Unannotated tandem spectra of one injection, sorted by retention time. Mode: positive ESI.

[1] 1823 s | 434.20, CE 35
169.14 = 8%
231.04 = 15%
249.00 = 9%
277.20 = 12%
353.15 = 17%
371.27 = 20%
381.17 = 21%
399.07 = 100%
416.31 = 27%
417.22 = 9%

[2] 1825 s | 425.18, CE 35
177.26 = 3%
243.08 = 4%
245.10 = 15%
287.11 = 10%
289.16 = 35%
339.34 = 6%
363.33 = 2%
381.35 = 100%
407.26 = 7%

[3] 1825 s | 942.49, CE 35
275.28 = 6%
319.09 = 7%
323.14 = 4%
549.14 = 7%
589.15 = 18%
603.32 = 4%
659.14 = 24%
677.22 = 100%
856.26 = 7%
898.25 = 6%

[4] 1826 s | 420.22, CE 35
127.08 = 11%
137.03 = 88%
153.95 = 11%
231.13 = 20%
248.88 = 88%
284.16 = 100%
357.20 = 21%
367.21 = 8%
385.25 = 7%
402.22 = 11%

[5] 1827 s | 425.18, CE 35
243.04 = 5%
245.07 = 15%
287.06 = 11%
289.22 = 30%
339.29 = 5%
365.37 = 4%
367.34 = 3%
381.36 = 100%
406.46 = 5%
407.41 = 15%

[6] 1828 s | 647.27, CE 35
285.25 = 4%
303.26 = 8%
345.19 = 3%
506.26 = 3%
524.28 = 7%
571.43 = 5%
597.27 = 4%
603.34 = 3%
615.24 = 100%
629.32 = 28%

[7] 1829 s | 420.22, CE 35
137.07 = 99%
154.04 = 12%
230.91 = 49%
249.01 = 70%
284.03 = 100%
357.16 = 99%
374.65 = 16%
384.54 = 12%
402.35 = 20%
411.18 = 26%

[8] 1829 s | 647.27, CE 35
285.21 = 4%
303.13 = 11%
506.15 = 6%
524.32 = 5%
571.34 = 8%
597.34 = 4%
603.36 = 3%
614.70 = 12%
615.31 = 100%
629.40 = 21%

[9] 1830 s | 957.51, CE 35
433.47 = 60%
595.35 = 60%
795.38 = 51%
803.40 = 47%
832.02 = 80%
909.69 = 93%
913.57 = 61%
925.23 = 100%
925.89 = 83%
941.60 = 87%

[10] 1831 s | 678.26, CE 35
555.25 = 100%
614.25 = 3%
645.44 = 10%
646.20 = 63%
659.62 = 2%
660.31 = 3%

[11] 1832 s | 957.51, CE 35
595.32 = 41%
642.99 = 44%
749.06 = 33%
773.70 = 69%
840.58 = 63%
879.27 = 63%
910.91 = 100%
913.36 = 49%
939.38 = 62%
946.95 = 36%

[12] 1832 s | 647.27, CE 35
285.11 = 3%
303.22 = 5%
506.35 = 4%
512.18 = 2%
524.27 = 5%
571.27 = 9%
597.29 = 3%
615.18 = 100%
629.26 = 16%

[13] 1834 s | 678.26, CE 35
555.16 = 100%
613.69 = 3%
645.47 = 14%
646.28 = 69%
659.30 = 2%
660.33 = 4%

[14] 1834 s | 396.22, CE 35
127.06 = 3%
144.99 = 7%
231.12 = 15%
249.03 = 100%
337.22 = 7%
377.39 = 17%
378.02 = 4%
378.84 = 53%
387.27 = 2%

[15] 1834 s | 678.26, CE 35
537.35 = 10%
555.23 = 24%
556.28 = 66%
615.07 = 4%
635.12 = 8%
643.57 = 6%
646.58 = 29%
647.27 = 100%
660.88 = 10%
661.57 = 8%

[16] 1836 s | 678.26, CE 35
555.22 = 100%
614.39 = 4%
645.41 = 8%
646.14 = 69%
660.26 = 5%

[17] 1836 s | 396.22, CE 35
127.05 = 3%
144.95 = 9%
231.06 = 15%
248.92 = 100%
337.37 = 5%
377.32 = 16%
377.94 = 3%
378.71 = 51%

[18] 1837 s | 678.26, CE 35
379.38 = 3%
537.49 = 8%
555.38 = 25%
556.28 = 47%
591.40 = 4%
615.19 = 5%
635.18 = 8%
647.07 = 100%
661.30 = 25%
662.27 = 3%

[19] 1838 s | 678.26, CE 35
554.67 = 13%
555.37 = 100%
613.82 = 3%
635.26 = 2%
645.34 = 9%
646.17 = 90%
659.39 = 3%
660.39 = 4%

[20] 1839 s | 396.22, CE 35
127.09 = 5%
144.98 = 8%
231.05 = 19%
248.49 = 16%
249.11 = 100%
266.12 = 2%
337.28 = 4%
377.34 = 23%
378.77 = 65%

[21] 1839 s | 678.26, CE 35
477.30 = 16%
537.38 = 9%
555.13 = 18%
556.21 = 51%
618.42 = 5%
629.20 = 6%
635.20 = 14%
643.24 = 8%
647.05 = 100%
661.26 = 20%

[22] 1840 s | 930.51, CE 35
457.53 = 48%
503.32 = 48%
549.29 = 20%
567.12 = 36%
603.24 = 55%
631.39 = 22%
646.39 = 82%
649.12 = 100%
780.13 = 24%
912.38 = 26%

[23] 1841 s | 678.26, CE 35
555.23 = 100%
617.02 = 4%
632.32 = 3%
634.20 = 2%
635.24 = 19%
636.30 = 28%
637.33 = 4%
646.12 = 83%
659.56 = 3%
660.41 = 7%

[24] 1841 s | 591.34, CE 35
340.78 = 24%
376.61 = 24%
505.17 = 25%
537.30 = 40%
545.12 = 25%
547.39 = 66%
548.35 = 32%
555.15 = 25%
572.80 = 100%
573.42 = 79%

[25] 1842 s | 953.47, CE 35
435.36 = 9%
453.29 = 17%
579.24 = 13%
597.09 = 51%
611.33 = 9%
615.25 = 12%
755.22 = 100%
772.30 = 3%
773.07 = 20%
790.88 = 4%

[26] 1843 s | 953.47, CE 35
453.52 = 14%
454.31 = 20%
580.18 = 22%
597.20 = 31%
598.33 = 58%
612.48 = 22%
755.13 = 29%
756.24 = 100%
774.06 = 13%
901.06 = 18%

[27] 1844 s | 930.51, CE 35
439.28 = 53%
457.26 = 96%
503.20 = 65%
567.14 = 63%
603.21 = 60%
646.30 = 100%
648.67 = 48%
649.32 = 60%
744.89 = 44%
912.34 = 52%

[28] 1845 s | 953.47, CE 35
435.35 = 11%
453.31 = 19%
567.27 = 4%
579.17 = 16%
597.14 = 57%
611.24 = 12%
615.21 = 14%
755.19 = 100%
773.05 = 21%
790.98 = 4%

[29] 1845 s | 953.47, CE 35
453.20 = 44%
454.17 = 22%
579.23 = 17%
580.20 = 19%
597.02 = 40%
598.21 = 74%
614.85 = 17%
755.14 = 39%
756.15 = 100%
774.08 = 15%

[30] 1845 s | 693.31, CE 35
570.09 = 66%
629.34 = 4%
649.38 = 3%
660.69 = 15%
661.35 = 100%
675.30 = 5%

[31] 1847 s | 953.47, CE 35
435.38 = 13%
453.33 = 23%
567.29 = 5%
579.38 = 12%
597.10 = 61%
611.32 = 11%
615.16 = 13%
755.18 = 100%
773.02 = 16%
791.08 = 4%

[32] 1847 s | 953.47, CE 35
453.36 = 25%
454.35 = 20%
579.39 = 14%
597.14 = 34%
598.26 = 38%
615.15 = 19%
616.22 = 14%
755.15 = 40%
756.25 = 100%
772.95 = 16%

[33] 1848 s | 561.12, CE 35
257.19 = 4%
285.15 = 7%
295.18 = 62%
313.17 = 100%
315.24 = 22%
355.21 = 9%
421.24 = 4%
525.10 = 4%
542.62 = 5%
543.31 = 24%

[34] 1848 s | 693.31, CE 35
538.13 = 3%
570.22 = 63%
629.24 = 4%
657.51 = 2%
660.54 = 4%
661.23 = 100%
675.07 = 13%
678.48 = 2%

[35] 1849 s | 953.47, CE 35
435.34 = 13%
453.28 = 23%
567.14 = 4%
579.14 = 16%
596.48 = 5%
597.16 = 56%
611.23 = 10%
615.28 = 11%
755.20 = 100%
773.08 = 13%

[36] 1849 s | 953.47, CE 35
435.32 = 17%
436.34 = 18%
453.20 = 43%
454.55 = 13%
579.12 = 17%
580.18 = 20%
597.20 = 86%
598.30 = 55%
755.20 = 96%
756.31 = 100%

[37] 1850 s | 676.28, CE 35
216.20 = 22%
234.14 = 21%
251.84 = 27%
500.21 = 77%
553.27 = 36%
554.30 = 28%
619.90 = 17%
644.19 = 83%
657.16 = 18%
658.27 = 100%

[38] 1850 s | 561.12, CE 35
257.21 = 4%
285.14 = 10%
295.14 = 63%
313.16 = 100%
315.17 = 15%
355.16 = 11%
517.41 = 5%
525.10 = 6%
542.52 = 6%
543.15 = 30%

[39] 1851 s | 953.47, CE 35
435.31 = 12%
453.29 = 24%
471.19 = 3%
567.16 = 4%
579.17 = 16%
597.10 = 61%
611.34 = 11%
615.13 = 11%
755.15 = 100%
773.04 = 17%

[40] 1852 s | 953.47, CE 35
435.31 = 12%
453.20 = 42%
454.43 = 32%
568.23 = 11%
580.44 = 14%
597.42 = 43%
598.23 = 76%
755.20 = 52%
756.37 = 100%
774.19 = 25%

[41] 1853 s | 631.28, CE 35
599.24 = 100%

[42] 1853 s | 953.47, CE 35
407.46 = 5%
435.33 = 15%
453.30 = 28%
471.26 = 4%
579.22 = 18%
597.06 = 60%
611.29 = 9%
615.15 = 15%
755.20 = 100%
773.04 = 15%

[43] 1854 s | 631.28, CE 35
599.23 = 100%

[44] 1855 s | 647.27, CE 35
285.27 = 4%
303.20 = 7%
571.30 = 4%
597.31 = 2%
615.28 = 100%
629.20 = 8%

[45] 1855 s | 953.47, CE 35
424.41 = 34%
453.43 = 23%
454.44 = 59%
580.22 = 22%
598.14 = 97%
615.08 = 19%
616.25 = 34%
755.16 = 54%
756.06 = 100%
774.29 = 19%

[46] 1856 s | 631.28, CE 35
599.27 = 100%
600.26 = 27%

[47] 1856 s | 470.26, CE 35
230.99 = 29%
247.77 = 6%
248.99 = 37%
283.10 = 5%
303.73 = 48%
309.29 = 6%
327.09 = 39%
345.01 = 22%
362.29 = 23%
362.97 = 100%

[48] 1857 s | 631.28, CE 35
600.20 = 100%

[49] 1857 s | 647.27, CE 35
285.26 = 5%
303.19 = 7%
571.40 = 4%
615.22 = 100%
629.17 = 8%

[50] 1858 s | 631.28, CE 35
599.25 = 100%
600.26 = 28%

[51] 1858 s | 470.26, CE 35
231.04 = 24%
248.00 = 6%
249.01 = 32%
303.24 = 18%
304.01 = 25%
309.18 = 8%
327.14 = 27%
345.02 = 19%
362.15 = 18%
362.88 = 100%

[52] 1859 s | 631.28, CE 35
600.16 = 100%

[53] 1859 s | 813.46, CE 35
381.42 = 4%
403.42 = 4%
421.33 = 25%
439.44 = 64%
457.38 = 81%
579.46 = 9%
597.35 = 28%
615.37 = 100%
632.50 = 6%
633.11 = 13%

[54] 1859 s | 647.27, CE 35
285.19 = 5%
301.18 = 2%
303.22 = 9%
313.16 = 2%
347.15 = 2%
571.36 = 6%
615.27 = 100%
629.29 = 7%

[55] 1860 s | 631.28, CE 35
599.28 = 100%
600.25 = 25%

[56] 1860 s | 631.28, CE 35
599.77 = 46%
600.37 = 100%

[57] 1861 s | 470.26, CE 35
231.00 = 22%
247.88 = 6%
249.06 = 32%
283.29 = 6%
303.27 = 17%
303.99 = 21%
327.11 = 33%
345.21 = 15%
362.16 = 16%
362.87 = 100%

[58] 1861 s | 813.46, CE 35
351.23 = 5%
421.33 = 26%
439.33 = 53%
456.74 = 5%
457.38 = 93%
579.35 = 9%
597.31 = 35%
615.33 = 100%
633.02 = 22%
795.26 = 8%

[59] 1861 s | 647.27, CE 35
285.26 = 4%
301.17 = 2%
303.16 = 9%
313.16 = 2%
571.38 = 6%
615.22 = 100%
629.21 = 6%

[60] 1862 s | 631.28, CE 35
599.26 = 100%
600.26 = 28%

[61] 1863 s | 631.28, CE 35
599.26 = 15%
600.26 = 100%

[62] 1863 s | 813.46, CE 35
421.47 = 21%
438.92 = 10%
439.54 = 34%
457.27 = 50%
579.18 = 15%
597.50 = 19%
615.33 = 100%
633.00 = 25%
698.15 = 6%
795.10 = 10%

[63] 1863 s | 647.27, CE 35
285.21 = 6%
301.27 = 2%
303.20 = 9%
345.25 = 2%
506.17 = 2%
512.19 = 2%
571.31 = 6%
615.25 = 100%
629.24 = 7%

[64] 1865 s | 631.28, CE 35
599.23 = 100%
600.34 = 27%

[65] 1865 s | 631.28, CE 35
600.23 = 100%

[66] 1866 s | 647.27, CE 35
285.29 = 4%
303.19 = 8%
345.14 = 2%
347.28 = 2%
506.31 = 3%
571.34 = 7%
587.49 = 2%
603.48 = 2%
615.20 = 100%
629.29 = 7%

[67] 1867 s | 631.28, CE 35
599.22 = 100%

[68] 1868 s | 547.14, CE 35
243.17 = 3%
271.16 = 6%
281.15 = 60%
299.17 = 100%
341.17 = 7%
501.17 = 2%
503.38 = 2%
510.96 = 2%
529.19 = 21%

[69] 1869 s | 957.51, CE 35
437.31 = 47%
613.06 = 29%
631.07 = 41%
691.17 = 28%
727.85 = 30%
871.91 = 37%
893.90 = 33%
912.68 = 100%
913.51 = 35%
917.95 = 29%

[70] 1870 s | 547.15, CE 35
243.21 = 6%
271.06 = 9%
281.17 = 67%
299.14 = 100%
341.02 = 8%
501.33 = 2%
511.41 = 3%
529.15 = 23%

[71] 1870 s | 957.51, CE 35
455.72 = 36%
614.48 = 33%
756.48 = 50%
778.37 = 34%
796.25 = 100%
895.45 = 66%
896.49 = 60%
914.74 = 45%
923.67 = 59%
926.31 = 32%

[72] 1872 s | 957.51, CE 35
342.57 = 46%
608.69 = 50%
614.14 = 68%
777.75 = 37%
794.86 = 46%
796.59 = 100%
812.22 = 63%
862.82 = 40%
873.62 = 39%
881.54 = 58%

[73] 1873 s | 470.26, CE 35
231.09 = 41%
247.99 = 15%
249.06 = 56%
303.34 = 51%
304.03 = 53%
309.23 = 20%
327.18 = 44%
345.10 = 100%
362.35 = 29%
363.01 = 84%

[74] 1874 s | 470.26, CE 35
231.10 = 32%
248.84 = 54%
303.33 = 37%
304.03 = 42%
327.00 = 37%
345.08 = 100%
362.32 = 16%
362.93 = 79%
378.80 = 9%
452.55 = 9%

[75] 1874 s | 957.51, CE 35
455.55 = 51%
565.45 = 32%
585.53 = 35%
612.21 = 29%
613.38 = 82%
630.72 = 42%
811.09 = 100%
883.70 = 46%
935.90 = 50%
939.63 = 56%

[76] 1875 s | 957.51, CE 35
449.41 = 25%
614.50 = 26%
618.04 = 28%
631.19 = 25%
652.48 = 25%
667.83 = 22%
796.26 = 43%
812.08 = 54%
939.89 = 100%
940.88 = 23%

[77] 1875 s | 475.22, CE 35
213.08 = 8%
214.11 = 11%
241.11 = 2%
287.13 = 100%
343.21 = 24%
344.18 = 3%
373.41 = 9%
387.22 = 12%
401.09 = 4%
417.30 = 59%

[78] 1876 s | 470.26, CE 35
204.91 = 11%
231.11 = 27%
248.84 = 55%
303.23 = 28%
304.02 = 50%
309.27 = 11%
327.07 = 38%
345.08 = 88%
362.82 = 100%
396.82 = 9%

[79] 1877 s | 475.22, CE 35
213.03 = 7%
214.05 = 12%
241.23 = 3%
287.16 = 100%
343.20 = 27%
344.12 = 4%
373.39 = 10%
387.20 = 14%
401.27 = 3%
417.24 = 60%

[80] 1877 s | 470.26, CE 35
231.03 = 32%
248.99 = 45%
250.04 = 37%
304.00 = 42%
304.92 = 58%
328.10 = 52%
344.98 = 38%
346.14 = 100%
363.82 = 93%
453.41 = 36%

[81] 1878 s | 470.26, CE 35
204.98 = 12%
231.01 = 28%
247.87 = 12%
249.12 = 45%
303.28 = 30%
304.02 = 56%
309.18 = 12%
327.05 = 42%
345.03 = 99%
362.80 = 100%

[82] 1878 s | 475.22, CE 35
213.07 = 8%
214.15 = 12%
287.14 = 100%
343.20 = 25%
344.10 = 4%
373.26 = 10%
387.17 = 13%
401.29 = 3%
417.22 = 61%

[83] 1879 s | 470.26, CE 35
249.03 = 45%
250.06 = 29%
304.27 = 32%
305.13 = 28%
328.15 = 47%
345.11 = 38%
346.20 = 100%
362.81 = 30%
363.92 = 83%
453.37 = 35%

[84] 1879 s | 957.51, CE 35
441.66 = 65%
455.40 = 55%
556.55 = 56%
613.46 = 65%
667.25 = 100%
671.08 = 52%
784.88 = 56%
911.18 = 73%
913.62 = 81%
939.40 = 49%

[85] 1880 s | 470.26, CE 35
231.05 = 31%
249.05 = 43%
303.27 = 24%
303.98 = 39%
309.28 = 15%
327.07 = 37%
345.02 = 100%
362.10 = 12%
362.88 = 76%
396.97 = 12%

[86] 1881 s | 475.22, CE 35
213.23 = 9%
214.11 = 10%
241.24 = 3%
287.09 = 100%
343.20 = 28%
373.36 = 9%
387.19 = 13%
401.23 = 4%
417.26 = 60%
457.34 = 3%

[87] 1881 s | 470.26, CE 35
230.98 = 30%
248.85 = 36%
304.02 = 43%
304.92 = 60%
328.24 = 43%
345.10 = 35%
346.01 = 97%
362.93 = 44%
363.99 = 100%
453.36 = 66%

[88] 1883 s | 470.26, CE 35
204.91 = 12%
231.07 = 36%
248.27 = 15%
249.11 = 50%
303.26 = 38%
304.01 = 55%
327.07 = 46%
345.06 = 100%
362.85 = 99%
451.32 = 14%

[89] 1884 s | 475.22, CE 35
213.17 = 10%
214.09 = 16%
287.09 = 100%
317.21 = 4%
343.14 = 35%
373.36 = 10%
387.30 = 14%
401.38 = 4%
417.29 = 69%
457.34 = 11%

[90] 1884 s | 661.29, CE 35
317.27 = 6%
585.33 = 2%
629.16 = 100%
643.22 = 7%

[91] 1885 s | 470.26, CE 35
231.14 = 38%
249.10 = 55%
303.23 = 38%
303.90 = 68%
327.11 = 52%
345.13 = 100%
362.31 = 20%
363.00 = 89%
418.86 = 26%
452.35 = 41%

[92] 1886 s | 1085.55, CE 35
468.99 = 35%
470.00 = 29%
499.56 = 46%
713.43 = 64%
792.99 = 39%
945.75 = 31%
973.59 = 32%
1041.72 = 35%
1052.38 = 72%
1067.28 = 100%

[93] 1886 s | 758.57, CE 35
475.13 = 63%
477.31 = 40%
502.40 = 47%
687.06 = 42%
705.34 = 40%
712.51 = 45%
714.33 = 45%
715.55 = 57%
740.36 = 100%
741.46 = 77%

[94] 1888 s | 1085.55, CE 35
499.34 = 85%
711.52 = 61%
793.39 = 86%
942.41 = 55%
951.35 = 62%
999.81 = 66%
1001.11 = 54%
1041.41 = 83%
1044.93 = 100%
1067.80 = 76%

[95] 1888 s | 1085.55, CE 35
453.34 = 44%
675.35 = 25%
679.04 = 32%
708.96 = 29%
925.08 = 24%
972.24 = 36%
1013.88 = 45%
1041.11 = 25%
1043.46 = 100%
1069.48 = 45%

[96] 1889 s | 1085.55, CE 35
497.12 = 27%
709.15 = 66%
761.49 = 17%
940.56 = 16%
945.62 = 27%
999.74 = 15%
1001.57 = 100%
1024.13 = 67%
1064.00 = 43%
1068.49 = 21%

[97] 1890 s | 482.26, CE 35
216.87 = 17%
231.09 = 6%
335.07 = 9%
341.05 = 3%
359.09 = 8%
376.80 = 9%
428.97 = 8%
446.81 = 87%
463.98 = 21%
464.89 = 100%

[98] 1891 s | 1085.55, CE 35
753.14 = 20%
777.41 = 44%
836.87 = 24%
845.38 = 24%
847.78 = 44%
943.24 = 41%
999.75 = 100%
1023.08 = 29%
1041.18 = 53%
1067.26 = 51%

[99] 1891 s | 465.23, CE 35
171.25 = 92%
172.17 = 14%
231.17 = 11%
303.23 = 8%
407.28 = 9%
419.31 = 10%
421.21 = 8%
446.00 = 16%
447.12 = 100%
455.85 = 9%

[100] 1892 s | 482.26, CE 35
216.97 = 14%
231.01 = 5%
359.06 = 7%
376.99 = 11%
429.15 = 6%
446.41 = 21%
447.09 = 61%
463.33 = 5%
464.19 = 12%
464.83 = 100%

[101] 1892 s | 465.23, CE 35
171.21 = 65%
172.24 = 21%
231.00 = 10%
344.95 = 11%
405.25 = 12%
407.31 = 10%
419.26 = 17%
446.16 = 13%
447.06 = 100%
448.21 = 14%

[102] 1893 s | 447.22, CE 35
171.16 = 24%
216.84 = 35%
231.05 = 80%
359.12 = 25%
387.75 = 16%
389.49 = 26%
401.00 = 42%
411.40 = 31%
429.07 = 100%
438.25 = 23%

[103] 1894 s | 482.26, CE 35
216.93 = 13%
231.06 = 6%
249.12 = 4%
359.12 = 6%
376.29 = 2%
376.91 = 10%
428.82 = 8%
446.83 = 87%
464.11 = 23%
464.84 = 100%

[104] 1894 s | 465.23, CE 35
171.21 = 100%
172.26 = 20%
345.19 = 15%
405.38 = 20%
406.87 = 25%
421.34 = 17%
430.00 = 15%
446.74 = 84%
447.35 = 76%
456.00 = 15%

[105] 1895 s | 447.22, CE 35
171.13 = 28%
231.20 = 66%
340.97 = 27%
389.43 = 48%
401.26 = 37%
402.25 = 26%
419.30 = 24%
429.29 = 100%
430.34 = 25%
438.65 = 40%

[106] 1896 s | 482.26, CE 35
217.10 = 8%
231.13 = 5%
249.05 = 3%
359.16 = 5%
376.82 = 12%
429.03 = 8%
446.89 = 79%
463.46 = 8%
464.26 = 15%
464.89 = 100%

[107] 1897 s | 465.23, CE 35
171.11 = 100%
172.23 = 16%
383.29 = 7%
405.23 = 8%
407.29 = 11%
419.33 = 12%
421.43 = 9%
446.56 = 22%
447.21 = 99%
456.05 = 9%

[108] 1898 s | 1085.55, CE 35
507.56 = 24%
761.09 = 37%
811.26 = 53%
841.56 = 25%
1000.22 = 82%
1025.17 = 34%
1027.21 = 26%
1041.66 = 89%
1066.93 = 100%
1067.67 = 37%

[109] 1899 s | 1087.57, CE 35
361.30 = 15%
661.39 = 17%
768.25 = 30%
861.33 = 17%
903.49 = 31%
1021.49 = 58%
1043.70 = 20%
1044.65 = 43%
1066.80 = 16%
1069.44 = 100%

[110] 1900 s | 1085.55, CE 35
569.67 = 38%
606.51 = 100%
737.40 = 31%
752.37 = 37%
764.50 = 34%
873.36 = 100%
939.21 = 38%
958.16 = 51%
1025.36 = 70%
1067.56 = 97%

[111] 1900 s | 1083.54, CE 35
535.52 = 50%
537.72 = 48%
697.61 = 30%
775.11 = 28%
817.53 = 57%
919.99 = 38%
921.65 = 32%
1023.62 = 50%
1039.30 = 100%
1043.22 = 32%

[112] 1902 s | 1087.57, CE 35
453.79 = 30%
693.42 = 44%
749.46 = 31%
779.08 = 83%
790.06 = 98%
897.23 = 38%
1001.44 = 33%
1023.87 = 67%
1033.47 = 41%
1069.37 = 100%

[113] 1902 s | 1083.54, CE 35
379.40 = 17%
816.57 = 53%
854.20 = 15%
886.78 = 17%
919.27 = 45%
921.66 = 23%
937.65 = 53%
1023.20 = 16%
1039.33 = 100%
1065.28 = 31%

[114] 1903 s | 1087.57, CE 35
423.40 = 90%
577.36 = 42%
908.35 = 77%
937.32 = 71%
1002.20 = 71%
1024.99 = 78%
1044.43 = 71%
1056.59 = 32%
1069.53 = 100%
1070.34 = 44%

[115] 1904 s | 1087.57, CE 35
405.44 = 9%
423.47 = 48%
581.32 = 63%
599.10 = 34%
669.34 = 11%
760.70 = 22%
777.05 = 9%
939.30 = 19%
940.53 = 43%
941.18 = 100%

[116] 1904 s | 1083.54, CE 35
406.26 = 36%
722.45 = 36%
907.47 = 52%
921.52 = 57%
926.18 = 100%
929.39 = 39%
935.23 = 33%
998.09 = 58%
1039.20 = 84%
1051.57 = 37%

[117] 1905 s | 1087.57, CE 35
619.25 = 48%
760.59 = 37%
761.81 = 43%
779.10 = 31%
908.53 = 37%
926.64 = 100%
956.96 = 55%
980.32 = 85%
1003.56 = 48%
1044.52 = 56%

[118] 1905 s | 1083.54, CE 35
586.11 = 41%
609.24 = 70%
611.60 = 29%
890.70 = 38%
916.00 = 94%
948.97 = 44%
999.56 = 100%
1021.31 = 30%
1026.46 = 28%
1040.56 = 90%

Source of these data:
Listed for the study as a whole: Medicago truncatula, blank sample
Instrument: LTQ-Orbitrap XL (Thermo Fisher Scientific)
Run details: tissue: shoot; organism: Medicago truncatula; cultivar: Jemalong A17; treatment: 34S-labeled
Data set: Medicago truncatula shoot metabolite analysis using stable isotopes
